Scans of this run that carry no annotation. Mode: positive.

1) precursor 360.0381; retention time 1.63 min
360.0382 100
257.0894 7
116.1070 6
216.1234 3
123.1169 2

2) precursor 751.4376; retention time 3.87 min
387.2138 100
247.1669 20
388.2174 14

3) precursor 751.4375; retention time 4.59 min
387.2140 100
247.1669 17
388.2175 14

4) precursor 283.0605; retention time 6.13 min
283.0601 100
227.0703 2
81.0699 2
95.0855 2
252.2687 1
255.0650 1
83.0856 1
135.1168 1
264.2684 1
147.1168 1
201.1638 1
109.1012 1
69.0701 1
56.0498 1
107.0855 1
121.1012 1
93.0700 1
173.1322 1
57.0702 1
67.0543 1
97.1011 1
159.1168 1

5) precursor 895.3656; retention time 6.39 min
296.0654 100
459.1778 43
297.0703 11
460.1786 6

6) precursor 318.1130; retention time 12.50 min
272.0807 100
272.8548 98
254.8441 35
290.0913 32
276.8976 31
253.8807 31
244.8598 29
295.8676 19
295.0966 18
215.9017 16
254.0700 13
278.0500 12
197.8911 10
277.8585 9
273.0826 8
294.9111 8
235.8706 6
159.9694 6
113.9640 6
308.8087 5
214.8960 5
198.8550 5

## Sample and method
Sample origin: Alternaria
Acquired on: Q Exactive
Material: fungal culture extract
Extract: ethyl acetate
Time: 3 weeks
Method: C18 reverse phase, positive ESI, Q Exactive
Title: Chemical and Genetic Fungal Diversity
Keywords: LCMS, ALTERNARIA
